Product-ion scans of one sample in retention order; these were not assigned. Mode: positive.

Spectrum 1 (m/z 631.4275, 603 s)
115.0725: I = 38.4
117.0891: I = 68.8
175.1299: I = 37.0
351.2232: I = 34.6
361.2173: I = 41.3
380.2424: I = 45.1
380.7422: I = 42.7
389.2454: I = 78.1
395.2468: I = 61.3
402.2528: I = 42.0
419.2564: I = 43.7
424.2652: I = 100.0
424.7687: I = 35.3
431.2734: I = 52.5
438.2803: I = 48.2
447.2890: I = 66.3
453.2870: I = 54.9
453.7907: I = 70.2
467.3054: I = 77.0
467.8046: I = 49.6
482.3071: I = 65.4
496.3240: I = 38.4
505.3285: I = 50.4
511.8260: I = 41.1
535.3423: I = 44.6
563.3703: I = 37.9
621.4121: I = 43.7
627.4145: I = 36.3

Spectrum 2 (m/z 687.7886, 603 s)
117.0898: I = 1.8
157.1212: I = 1.5
186.1186: I = 1.9
361.2145: I = 1.6
388.2376: I = 2.2
389.2455: I = 1.6
391.2238: I = 2.6
402.2533: I = 1.7
417.2625: I = 1.4
419.2592: I = 2.7
433.2739: I = 2.6
447.2865: I = 4.0
482.3040: I = 1.3
491.3072: I = 1.3
505.3370: I = 1.4
535.3432: I = 2.1
563.3668: I = 1.4
593.3762: I = 1.5
621.4139: I = 1.4
634.4170: I = 1.4
639.0962: I = 3.7
639.4200: I = 2.0
639.7549: I = 1.5
665.4188: I = 1.5
679.4453: I = 1.3
684.4529: I = 1.8
686.0937: I = 2.0
687.7850: I = 100.0

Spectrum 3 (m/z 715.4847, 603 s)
115.0747: I = 27.9
117.0883: I = 23.3
186.1221: I = 28.6
233.1696: I = 24.8
305.1506: I = 23.4
313.1926: I = 21.5
367.2125: I = 22.6
374.2224: I = 25.9
389.2453: I = 28.2
390.2496: I = 22.0
409.2584: I = 24.2
409.7639: I = 23.5
425.2559: I = 21.5
438.2827: I = 28.1
447.2884: I = 37.1
505.3273: I = 38.1
512.3196: I = 36.5
541.3378: I = 29.5
563.3702: I = 38.6
595.3597: I = 26.4
599.3757: I = 21.1
621.4112: I = 47.7
679.4463: I = 32.5
711.4436: I = 30.3
711.7950: I = 100.0
712.1275: I = 97.2
712.4574: I = 97.5
712.7903: I = 57.1

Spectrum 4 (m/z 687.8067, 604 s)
117.0926: I = 1.6
175.1342: I = 1.3
186.1278: I = 1.6
233.1774: I = 1.3
259.1728: I = 1.2
333.2006: I = 1.4
347.2092: I = 1.6
351.2334: I = 1.2
380.2496: I = 1.0
389.2571: I = 1.1
424.2753: I = 1.0
429.2903: I = 1.4
447.2963: I = 1.4
453.2987: I = 1.0
468.3066: I = 1.3
475.3076: I = 1.1
477.3062: I = 1.9
482.3275: I = 1.0
491.3257: I = 0.9
505.3391: I = 1.9
535.3527: I = 1.3
563.3856: I = 1.2
621.4238: I = 1.0
637.4291: I = 1.1
639.1053: I = 1.2
639.4393: I = 1.6
679.4681: I = 1.3
687.8065: I = 100.0

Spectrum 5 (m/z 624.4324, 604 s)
99.0808: I = 1.4
108.0881: I = 1.3
117.0928: I = 2.3
175.1312: I = 1.4
313.2035: I = 1.4
329.9585: I = 1.6
331.2141: I = 1.4
351.9689: I = 1.8
371.2433: I = 1.9
375.2392: I = 2.8
389.2570: I = 1.6
393.9801: I = 1.3
431.2858: I = 2.7
433.2824: I = 1.9
438.2924: I = 1.9
447.3016: I = 2.3
455.9959: I = 2.6
461.3120: I = 1.3
476.0029: I = 1.5
477.9983: I = 2.9
491.3198: I = 2.5
505.3394: I = 1.5
540.0159: I = 5.2
541.0176: I = 1.3
558.0298: I = 1.3
563.3804: I = 1.5
622.0391: I = 31.3
624.4305: I = 100.0

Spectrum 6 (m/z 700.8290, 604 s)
117.0923: I = 44.5
175.1348: I = 49.6
215.1525: I = 39.7
313.2016: I = 42.2
374.2307: I = 48.5
374.7364: I = 47.0
377.2209: I = 40.9
389.2571: I = 80.1
403.2523: I = 43.0
409.2704: I = 66.5
432.2742: I = 39.7
439.2855: I = 39.7
447.2973: I = 84.2
461.2979: I = 51.1
490.3165: I = 58.3
505.3425: I = 78.1
519.3370: I = 43.3
563.3857: I = 71.9
621.4276: I = 68.7
653.4379: I = 54.8
679.4726: I = 46.8
696.8035: I = 43.9
697.1370: I = 54.7
697.4735: I = 73.1
697.8097: I = 100.0
698.4890: I = 52.7
698.9919: I = 52.9
699.2305: I = 64.9

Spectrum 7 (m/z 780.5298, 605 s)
117.0908: I = 2.3
188.1053: I = 1.7
197.1211: I = 1.5
342.2292: I = 1.4
416.2686: I = 1.5
425.7708: I = 1.5
446.2999: I = 1.4
454.2893: I = 2.0
475.3123: I = 1.5
490.8258: I = 1.8
505.3527: I = 1.4
507.3212: I = 1.8
551.3498: I = 1.8
563.3675: I = 1.7
579.3783: I = 1.4
599.3931: I = 1.5
693.4503: I = 1.6
702.1879: I = 1.5
702.8210: I = 1.9
726.4911: I = 1.6
731.4911: I = 2.4
731.8436: I = 2.3
732.1631: I = 2.5
732.4968: I = 2.4
736.6205: I = 1.3
736.8466: I = 1.7
778.5518: I = 1.6
780.5307: I = 100.0

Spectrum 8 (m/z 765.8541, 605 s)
87.0465: I = 1.5
99.0819: I = 1.5
172.1105: I = 1.4
233.1738: I = 1.4
333.1920: I = 1.3
338.2098: I = 1.4
363.2112: I = 1.4
381.2460: I = 1.4
405.2559: I = 1.3
424.2810: I = 1.4
432.7743: I = 2.1
468.2994: I = 1.8
477.3154: I = 2.0
512.3345: I = 2.0
519.3321: I = 1.5
523.3118: I = 1.6
569.3851: I = 1.4
593.3835: I = 1.7
628.4259: I = 1.4
687.4713: I = 2.0
702.8082: I = 1.6
716.8235: I = 3.5
717.1591: I = 6.7
717.4892: I = 5.7
717.8209: I = 2.9
718.1631: I = 1.9
725.4753: I = 1.8
765.8559: I = 100.0

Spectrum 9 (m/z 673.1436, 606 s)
99.0854: I = 1.3
108.0900: I = 2.0
117.0943: I = 3.4
157.1261: I = 2.1
175.1371: I = 2.0
186.1272: I = 1.4
347.2162: I = 1.4
389.2643: I = 2.8
391.2433: I = 1.5
405.2636: I = 2.1
409.2761: I = 1.6
429.2970: I = 1.4
433.2937: I = 1.3
438.3048: I = 1.6
446.3008: I = 1.5
447.3096: I = 2.5
491.3353: I = 2.5
504.3430: I = 3.0
505.3505: I = 2.7
549.3843: I = 1.9
576.3866: I = 1.6
622.4448: I = 1.5
624.1063: I = 1.6
625.1025: I = 1.5
649.9403: I = 1.5
670.4451: I = 1.4
671.4617: I = 4.2
673.1423: I = 100.0

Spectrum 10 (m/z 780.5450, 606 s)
87.0451: I = 1.8
99.0844: I = 2.1
117.0951: I = 2.8
177.1211: I = 1.7
389.2519: I = 2.1
411.2515: I = 2.2
447.3092: I = 2.3
490.3366: I = 1.8
491.3178: I = 1.8
505.3454: I = 2.0
520.3355: I = 1.7
533.8696: I = 1.8
607.9130: I = 1.8
637.4410: I = 1.7
687.8146: I = 1.8
709.4763: I = 1.8
726.1846: I = 2.5
731.5209: I = 1.7
731.8404: I = 2.3
732.1707: I = 2.1
736.1838: I = 3.4
736.8517: I = 2.7
737.1693: I = 2.6
737.2114: I = 1.7
751.0155: I = 1.7
765.5360: I = 2.4
769.5370: I = 1.8
780.5463: I = 100.0

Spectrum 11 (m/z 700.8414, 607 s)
117.0957: I = 42.4
151.0912: I = 24.2
175.1404: I = 35.8
319.1822: I = 23.2
374.2413: I = 33.7
377.2284: I = 24.8
380.2577: I = 46.9
389.2647: I = 27.6
403.2592: I = 49.8
432.2848: I = 29.1
432.7881: I = 27.9
438.3000: I = 38.1
447.3062: I = 45.6
461.3087: I = 55.0
490.3272: I = 25.5
493.3115: I = 28.0
505.3519: I = 46.1
519.3496: I = 27.4
563.3965: I = 40.0
621.4340: I = 40.6
679.4850: I = 44.1
697.1526: I = 90.8
697.4841: I = 97.9
697.8162: I = 100.0
698.1548: I = 41.0
698.4956: I = 28.9
699.0021: I = 45.2
699.2485: I = 48.2

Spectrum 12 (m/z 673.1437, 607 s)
108.0877: I = 1.0
115.0805: I = 1.4
117.0957: I = 1.6
175.1410: I = 0.9
186.1304: I = 0.9
233.1829: I = 0.9
361.2326: I = 0.9
364.2391: I = 0.8
380.2588: I = 0.9
388.2603: I = 1.2
389.2642: I = 1.1
395.2649: I = 1.0
405.2587: I = 1.0
417.2744: I = 1.5
429.2963: I = 0.8
431.2912: I = 0.9
447.3087: I = 2.0
463.3097: I = 1.1
505.3524: I = 1.0
533.3640: I = 1.2
549.3768: I = 1.0
563.3970: I = 1.8
579.3929: I = 1.1
608.4261: I = 0.9
621.4395: I = 1.0
637.4370: I = 1.1
671.4706: I = 1.9
673.1437: I = 100.0

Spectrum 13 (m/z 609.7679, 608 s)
99.0824: I = 1.1
115.0781: I = 1.1
117.0943: I = 2.0
175.1424: I = 1.4
313.2068: I = 1.2
331.2189: I = 1.8
332.2209: I = 0.9
342.7278: I = 1.0
371.2506: I = 1.3
375.2535: I = 1.3
389.2636: I = 5.8
409.2820: I = 1.2
429.3006: I = 1.0
433.2999: I = 1.4
437.8058: I = 1.2
438.3059: I = 1.9
447.3089: I = 6.1
467.3231: I = 1.1
467.8273: I = 1.5
487.3372: I = 1.5
496.3472: I = 1.2
505.3528: I = 3.2
525.3730: I = 1.2
545.3855: I = 1.1
563.3953: I = 2.2
564.4046: I = 1.3
603.4309: I = 1.4
609.7673: I = 100.0

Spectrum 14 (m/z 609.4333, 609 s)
117.0944: I = 0.9
186.1276: I = 1.2
331.2214: I = 1.0
351.2375: I = 0.8
371.2507: I = 1.1
380.2575: I = 0.8
389.2643: I = 2.2
409.2800: I = 1.3
438.2997: I = 1.2
438.8052: I = 0.9
447.3067: I = 2.3
448.3149: I = 1.1
467.3237: I = 1.5
496.8487: I = 1.1
505.3512: I = 2.1
506.3512: I = 1.2
525.3669: I = 0.8
554.3832: I = 0.9
563.3941: I = 2.1
606.0967: I = 0.8
609.4324: I = 100.0

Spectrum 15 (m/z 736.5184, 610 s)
97.0698: I = 1.3
115.0770: I = 1.7
117.0953: I = 1.2
133.0901: I = 1.5
157.1270: I = 1.0
177.1167: I = 1.5
333.1981: I = 1.0
366.2421: I = 1.3
395.2589: I = 1.0
417.2784: I = 1.7
432.2835: I = 1.0
435.2676: I = 1.0
463.3019: I = 1.6
475.8212: I = 1.2
482.3290: I = 1.2
497.3342: I = 1.4
505.3503: I = 1.4
579.4011: I = 1.4
593.3987: I = 1.2
673.4894: I = 1.1
687.4795: I = 2.3
687.8171: I = 2.8
688.1451: I = 2.4
688.4949: I = 1.1
688.8220: I = 1.1
709.4932: I = 1.7
717.1768: I = 1.7
736.5190: I = 100.0

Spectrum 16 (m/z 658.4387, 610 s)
99.0794: I = 1.4
108.0852: I = 1.3
117.0901: I = 1.8
175.1327: I = 1.1
233.1709: I = 1.3
303.1786: I = 1.1
313.1946: I = 1.1
361.2166: I = 1.2
380.2378: I = 1.3
389.2460: I = 1.9
405.2480: I = 1.5
409.2578: I = 1.6
419.2568: I = 2.1
424.2617: I = 1.6
438.2791: I = 1.9
447.2878: I = 2.9
453.2894: I = 1.2
467.3031: I = 1.7
482.3067: I = 1.2
491.3123: I = 1.1
505.3326: I = 1.8
535.3392: I = 1.6
563.3709: I = 2.2
621.4084: I = 2.2
651.4230: I = 1.4
656.4258: I = 1.4
658.4378: I = 100.0

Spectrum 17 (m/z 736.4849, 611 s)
115.0733: I = 1.1
117.0884: I = 2.8
133.0831: I = 1.8
226.9503: I = 1.1
313.1964: I = 1.0
410.2527: I = 1.2
417.2727: I = 1.0
424.2745: I = 1.1
425.2529: I = 1.3
439.7679: I = 1.0
446.2725: I = 1.3
447.2906: I = 1.2
477.3017: I = 1.1
490.3134: I = 1.0
497.3128: I = 1.0
519.3246: I = 1.1
535.3331: I = 1.0
563.3659: I = 1.2
637.4037: I = 1.1
665.4399: I = 1.0
682.4341: I = 1.1
687.4496: I = 2.3
687.7840: I = 2.4
688.1174: I = 3.4
688.4553: I = 1.1
696.9600: I = 1.3
734.8668: I = 1.0
736.4860: I = 100.0

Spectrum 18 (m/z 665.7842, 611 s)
117.0898: I = 68.8
255.1541: I = 38.7
313.1943: I = 36.3
347.2028: I = 46.5
351.2192: I = 45.3
359.2190: I = 39.9
371.2367: I = 46.1
380.2444: I = 62.8
388.2372: I = 46.2
388.7376: I = 36.2
389.2452: I = 100.0
395.2447: I = 47.1
405.2417: I = 47.4
409.2624: I = 61.9
409.7658: I = 37.8
417.2597: I = 41.7
417.7618: I = 63.2
438.2819: I = 61.6
438.7839: I = 37.7
446.2798: I = 64.1
447.2847: I = 75.3
467.2971: I = 40.5
468.3089: I = 37.4
475.3046: I = 79.0
496.8209: I = 40.8
504.8265: I = 44.5
505.3288: I = 51.9
533.8439: I = 45.5

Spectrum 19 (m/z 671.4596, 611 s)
117.0890: I = 57.2
133.0849: I = 47.2
175.1310: I = 58.3
347.2015: I = 60.9
359.2159: I = 57.0
371.2379: I = 55.6
380.2415: I = 49.4
389.2466: I = 85.5
409.2646: I = 100.0
417.2587: I = 97.8
433.2711: I = 43.5
438.2792: I = 50.2
446.2801: I = 42.0
447.2864: I = 97.0
463.2835: I = 42.8
467.3050: I = 63.3
475.2963: I = 58.0
504.3224: I = 53.1
505.3290: I = 87.1
533.8386: I = 45.8
562.3557: I = 42.0
563.3671: I = 79.6
579.3635: I = 43.3
621.4099: I = 45.8
637.4042: I = 57.4
668.4315: I = 72.4

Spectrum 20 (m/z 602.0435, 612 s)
117.0826: I = 60.8
175.1221: I = 32.4
233.1572: I = 27.3
313.1800: I = 46.1
331.1876: I = 33.4
342.1978: I = 26.7
351.2022: I = 59.5
371.2205: I = 33.4
380.2229: I = 33.5
380.7226: I = 24.5
389.2253: I = 76.6
390.2260: I = 23.2
400.2330: I = 23.1
409.2405: I = 100.0
409.7423: I = 40.9
438.2580: I = 35.7
438.7622: I = 38.8
445.2460: I = 23.1
447.2656: I = 99.8
448.2629: I = 21.6
467.2778: I = 39.3
467.7807: I = 46.3
496.2954: I = 50.5
496.8030: I = 40.7
505.3031: I = 41.8
525.3132: I = 42.7
545.3331: I = 21.2
563.3361: I = 32.1

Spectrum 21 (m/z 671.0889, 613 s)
117.0824: I = 27.9
175.1218: I = 21.3
255.1406: I = 21.2
313.1842: I = 22.0
347.1830: I = 22.1
380.2221: I = 31.6
388.2201: I = 28.0
389.2236: I = 39.8
417.2383: I = 23.3
438.2552: I = 30.8
446.2574: I = 23.0
447.2622: I = 51.4
467.2763: I = 26.5
475.2793: I = 39.0
496.2950: I = 24.0
504.2932: I = 24.7
505.2970: I = 50.0
525.3107: I = 22.1
563.3359: I = 29.6
579.3394: I = 20.2
621.3794: I = 30.7
637.3682: I = 36.2
667.4033: I = 53.9
667.7300: I = 100.0
668.0658: I = 42.1
668.4005: I = 43.6

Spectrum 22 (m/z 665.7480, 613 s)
117.0827: I = 41.1
233.1611: I = 37.1
289.1400: I = 48.1
331.1891: I = 66.7
359.1973: I = 38.1
380.2164: I = 59.1
388.2154: I = 83.3
389.2297: I = 39.7
395.2253: I = 38.1
405.2189: I = 45.1
409.7405: I = 58.7
417.2326: I = 71.1
417.7381: I = 44.7
438.2603: I = 85.2
446.2561: I = 57.1
446.7613: I = 46.1
447.2614: I = 100.0
448.2733: I = 40.1
463.2582: I = 57.5
467.2748: I = 80.4
475.2753: I = 46.5
504.7940: I = 48.1
505.3026: I = 50.1
521.2900: I = 51.1
532.3143: I = 46.5
562.3292: I = 63.5
621.3730: I = 40.5
664.1411: I = 83.2

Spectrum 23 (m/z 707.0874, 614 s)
108.0772: I = 2.1
117.0835: I = 1.7
175.1188: I = 2.1
186.1087: I = 1.7
233.1577: I = 1.4
366.2010: I = 1.7
389.2200: I = 2.5
390.2208: I = 1.4
405.2140: I = 1.5
409.2316: I = 1.6
424.7389: I = 2.7
438.2463: I = 1.5
439.2430: I = 1.5
447.2518: I = 1.7
453.2552: I = 2.2
511.2898: I = 1.8
621.3765: I = 1.4
658.0513: I = 2.7
658.3876: I = 3.8
658.7233: I = 4.2
659.0634: I = 4.5
659.3842: I = 1.9
659.7230: I = 1.7
675.1307: I = 1.6
687.7441: I = 1.7
704.7448: I = 1.6
705.0625: I = 1.5
707.0859: I = 100.0

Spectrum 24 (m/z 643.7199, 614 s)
99.0730: I = 1.5
108.0776: I = 5.9
115.0669: I = 2.1
117.0841: I = 2.7
175.1200: I = 2.1
186.1111: I = 1.7
204.1357: I = 1.6
233.1573: I = 1.7
313.1725: I = 1.9
331.1831: I = 2.1
351.1943: I = 1.8
371.2017: I = 1.5
373.2106: I = 1.5
402.2182: I = 2.2
429.2490: I = 2.0
431.7433: I = 2.3
433.2417: I = 1.8
438.2560: I = 2.6
447.2600: I = 1.9
489.2708: I = 2.2
496.2834: I = 1.9
505.2962: I = 2.2
535.3058: I = 1.7
549.3140: I = 3.1
563.3340: I = 2.4
607.3597: I = 1.8
642.1057: I = 1.7
643.7170: I = 100.0

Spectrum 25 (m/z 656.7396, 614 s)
108.0789: I = 42.5
115.0647: I = 53.1
117.0825: I = 74.6
175.1212: I = 38.6
313.1740: I = 50.4
351.2016: I = 47.3
373.2088: I = 41.4
380.2180: I = 40.1
389.2197: I = 55.2
409.2329: I = 47.7
419.2288: I = 63.9
424.2372: I = 73.3
431.2402: I = 51.0
438.2524: I = 42.5
447.2581: I = 87.7
453.2536: I = 85.0
453.7521: I = 48.3
467.2659: I = 47.0
477.2659: I = 66.4
482.2762: I = 43.2
505.2948: I = 100.0
511.2990: I = 56.1
535.3043: I = 38.0
563.3300: I = 57.5
609.3646: I = 37.4
609.6888: I = 41.2
621.3693: I = 49.6
651.3757: I = 42.7

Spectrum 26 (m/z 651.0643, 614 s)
117.0807: I = 56.3
157.1135: I = 41.0
197.0991: I = 41.7
215.1269: I = 42.5
337.1839: I = 51.0
361.1905: I = 44.2
366.1985: I = 54.0
380.7162: I = 40.0
389.2194: I = 64.6
395.2198: I = 75.0
409.2331: I = 65.7
419.2298: I = 100.0
424.2369: I = 75.5
424.7373: I = 38.0
433.2414: I = 55.1
438.2529: I = 68.8
438.7572: I = 53.3
447.2564: I = 76.4
453.2580: I = 88.6
453.7604: I = 53.7
467.2716: I = 47.1
477.2701: I = 40.3
481.2623: I = 41.0
496.2922: I = 38.0
505.2939: I = 83.3
506.2941: I = 38.7
511.7908: I = 46.0
563.3293: I = 39.4

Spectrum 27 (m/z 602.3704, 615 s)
115.0629: I = 18.9
158.9515: I = 30.6
175.1156: I = 29.0
186.1090: I = 25.9
233.1573: I = 40.0
322.1776: I = 19.2
331.1815: I = 37.8
351.1953: I = 24.3
371.2154: I = 41.4
380.2161: I = 52.5
389.2190: I = 100.0
409.2322: I = 52.7
410.2334: I = 18.7
429.2528: I = 24.9
438.2544: I = 49.6
438.7561: I = 18.9
447.2561: I = 70.8
467.2666: I = 88.6
468.2727: I = 19.6
487.2818: I = 27.7
496.2877: I = 41.0
505.2929: I = 33.8
525.3011: I = 20.5
525.8070: I = 20.8
545.3270: I = 22.0
554.3377: I = 20.1
563.3329: I = 18.9
583.3328: I = 18.9

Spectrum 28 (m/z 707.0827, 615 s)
87.0363: I = 1.1
117.0809: I = 1.5
395.2195: I = 0.9
402.2269: I = 0.9
410.2172: I = 1.0
417.2265: I = 1.0
419.2270: I = 0.8
424.2316: I = 0.9
438.2460: I = 0.8
447.2543: I = 1.1
453.2520: I = 1.1
468.2551: I = 0.8
475.2600: I = 1.2
482.2741: I = 1.3
482.7734: I = 1.0
505.2888: I = 1.1
507.2690: I = 1.2
511.2849: I = 1.0
547.3098: I = 0.9
569.8232: I = 0.9
593.3275: I = 1.1
621.3671: I = 0.9
658.0491: I = 1.6
658.3893: I = 2.1
658.7214: I = 1.3
659.0543: I = 0.8
674.8814: I = 0.8
707.0837: I = 100.0

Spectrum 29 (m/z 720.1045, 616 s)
115.0657: I = 31.6
117.0814: I = 31.2
133.0757: I = 27.2
157.1067: I = 27.0
319.1453: I = 33.4
374.6964: I = 26.0
377.1834: I = 30.1
380.2120: I = 28.3
389.2184: I = 56.2
403.2148: I = 29.5
409.2295: I = 41.5
447.2536: I = 48.2
460.2608: I = 26.2
461.2484: I = 36.4
461.7531: I = 42.7
468.2581: I = 30.4
490.2702: I = 27.7
505.2916: I = 42.5
519.2859: I = 34.5
563.3293: I = 26.1
606.3481: I = 26.4
609.3309: I = 42.5
621.3644: I = 42.5
679.4037: I = 33.3
716.4116: I = 99.6
716.7477: I = 100.0
717.0840: I = 62.0
717.4086: I = 26.5

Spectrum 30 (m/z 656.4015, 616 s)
87.0376: I = 39.2
117.0817: I = 43.4
179.0991: I = 37.3
233.1596: I = 42.7
361.1909: I = 46.6
366.1961: I = 37.7
380.2149: I = 80.9
389.2129: I = 100.0
409.2356: I = 85.5
419.2233: I = 47.3
424.2414: I = 38.0
438.2485: I = 37.5
447.2527: I = 84.1
453.2552: I = 43.1
477.2609: I = 44.6
482.2678: I = 44.6
505.2929: I = 69.1
569.8333: I = 37.5
593.3376: I = 48.0
621.3645: I = 81.6
651.3724: I = 68.1
653.1196: I = 99.3
653.3711: I = 91.7
653.6209: I = 53.9
653.8734: I = 42.7
654.1082: I = 39.5
654.3811: I = 37.5

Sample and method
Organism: Mus musculus
MS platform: maXis
Study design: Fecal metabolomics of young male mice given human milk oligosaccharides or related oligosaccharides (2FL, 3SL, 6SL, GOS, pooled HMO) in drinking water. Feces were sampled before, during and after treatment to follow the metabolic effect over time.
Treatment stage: Treatment
Time: day of treatment: d3
Treatment: 2FL in drinking water
Method: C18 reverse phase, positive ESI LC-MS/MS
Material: feces
